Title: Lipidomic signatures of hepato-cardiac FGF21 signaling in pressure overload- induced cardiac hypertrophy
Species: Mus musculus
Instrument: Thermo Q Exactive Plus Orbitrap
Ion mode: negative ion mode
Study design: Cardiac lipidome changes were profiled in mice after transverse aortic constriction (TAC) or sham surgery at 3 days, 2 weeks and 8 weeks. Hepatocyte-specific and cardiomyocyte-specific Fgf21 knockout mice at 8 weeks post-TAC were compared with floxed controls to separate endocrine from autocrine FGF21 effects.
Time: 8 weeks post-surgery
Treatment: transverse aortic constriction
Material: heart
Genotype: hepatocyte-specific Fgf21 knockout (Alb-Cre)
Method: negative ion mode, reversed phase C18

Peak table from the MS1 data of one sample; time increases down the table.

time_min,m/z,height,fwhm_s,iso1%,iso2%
6.65,541.0507,5.9e4,13,-,-
6.66,202.9388,3.6e5,30,-,-
6.66,951.4904,2.6e5,10,-,-
6.66,236.9298,1.4e5,11,-,-
6.66,766.5392,1.1e5,6,-,-
6.66,230.9311,9.8e4,8,-,-
6.66,234.9291,8.9e4,26,-,-
6.66,429.0370,8.0e4,26,-,-
6.66,643.0407,6.5e4,24,-,-
6.66,284.9964,6.5e4,8,-,-
6.66,447.0273,6.5e4,4,-,-
6.66,633.0375,6.5e4,27,-,-
6.66,339.0084,6.4e4,10,-,-
6.68,218.8772,1.0e5,43,-,-
6.68,188.9971,8.7e4,47,-,-
6.68,200.9971,8.3e4,29,-,-
6.68,166.8899,6.0e4,4,-,-
6.69,609.0382,7.9e4,14,-,-
6.69,238.9319,7.2e4,25,-,-
6.69,661.0316,7.0e4,10,-,-
6.69,315.0076,6.8e4,11,-,-
6.71,189.8879,2.4e5,35,-,-
6.71,203.9401,2.1e5,26,-,-
6.71,200.9391,2.0e5,30,-,-
6.71,437.0237,5.9e4,6,-,-
6.72,171.0188,7.0e4,14,-,-
6.72,571.0409,6.8e4,17,-,-
6.73,161.8843,3.9e5,11,-,-
6.73,696.4981,1.7e5,7,47,-
6.73,708.4983,1.6e5,5,-,-
6.73,688.4930,1.5e5,6,-,-
6.73,259.0010,1.2e5,8,-,-
6.73,233.9302,9.5e4,23,-,-
6.73,387.0271,8.7e4,31,-,-
6.73,175.8876,6.9e4,29,-,-
6.73,269.0020,6.4e4,6,-,-
6.73,421.0127,6.0e4,10,-,-
6.73,389.0064,6.0e4,10,-,-
6.73,483.0088,5.9e4,10,-,-
6.74,158.8918,3.4e5,34,-,-
